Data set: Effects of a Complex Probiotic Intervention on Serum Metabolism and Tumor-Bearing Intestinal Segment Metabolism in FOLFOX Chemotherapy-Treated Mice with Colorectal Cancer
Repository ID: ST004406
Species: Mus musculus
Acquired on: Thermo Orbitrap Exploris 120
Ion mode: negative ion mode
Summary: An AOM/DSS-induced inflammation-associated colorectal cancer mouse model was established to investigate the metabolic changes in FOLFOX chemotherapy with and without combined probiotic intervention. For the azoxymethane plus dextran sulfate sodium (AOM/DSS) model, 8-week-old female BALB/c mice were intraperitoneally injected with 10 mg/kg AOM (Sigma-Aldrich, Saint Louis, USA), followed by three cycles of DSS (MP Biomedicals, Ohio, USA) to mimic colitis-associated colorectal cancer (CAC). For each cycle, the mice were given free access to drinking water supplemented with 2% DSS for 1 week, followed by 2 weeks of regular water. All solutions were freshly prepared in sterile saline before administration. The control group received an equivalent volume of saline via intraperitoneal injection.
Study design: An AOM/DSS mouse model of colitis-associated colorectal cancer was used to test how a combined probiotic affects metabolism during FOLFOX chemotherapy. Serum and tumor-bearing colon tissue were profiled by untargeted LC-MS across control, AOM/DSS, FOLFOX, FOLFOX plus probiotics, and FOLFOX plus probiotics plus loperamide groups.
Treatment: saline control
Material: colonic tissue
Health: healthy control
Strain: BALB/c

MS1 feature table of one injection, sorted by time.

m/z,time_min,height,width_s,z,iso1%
552.365,1.96,4.7e5,2,-,-
734.371,1.96,4.5e5,3,-,-
487.234,1.96,3.6e5,5,-,-
744.355,1.96,3.5e5,3,-,-
291.056,1.96,2.4e5,5,-,-
438.124,1.96,2.1e5,3,-,-
346.044,1.96,1.5e5,7,-,-
204.047,1.96,1.3e5,3,-,-
261.054,1.96,1.2e5,9,-,-
178.036,1.96,1.1e5,3,-,-
933.630,1.97,8.9e5,2,-,-
145.050,1.97,7.6e5,3,-,-
811.419,1.97,7.0e5,3,1,44
516.321,1.97,6.5e5,3,-,-
564.290,1.97,6.0e5,2,1,25
988.435,1.97,5.8e5,3,-,-
604.309,1.97,5.7e5,3,-,-
490.329,1.97,3.1e5,3,-,-
277.023,1.97,2.9e5,7,-,-
261.045,1.97,2.4e5,5,-,-
133.031,1.97,1.9e5,7,-,-
917.596,1.98,1.1e6,3,-,-
568.359,1.98,1.0e6,3,-,-
527.310,1.98,9.2e5,3,-,-
515.271,1.98,6.0e5,3,-,-
537.254,1.98,4.9e5,3,-,-
576.326,1.98,4.9e5,3,-,-
616.345,1.98,4.2e5,3,-,-
1000.473,1.98,4.0e5,3,-,-
249.078,1.98,3.5e5,3,-,-
553.227,1.98,3.3e5,3,-,-
241.092,1.98,2.5e5,3,-,-
360.110,1.98,2.4e5,6,-,-
534.279,1.98,2.3e5,3,-,-
656.339,1.98,2.2e5,7,-,-
227.066,1.98,1.3e5,11,-,-
211.081,1.98,1.3e5,3,-,-
111.008,1.98,1.3e5,12,-,-
526.349,1.99,1.5e6,3,-,-
549.290,1.99,6.8e5,3,-,-
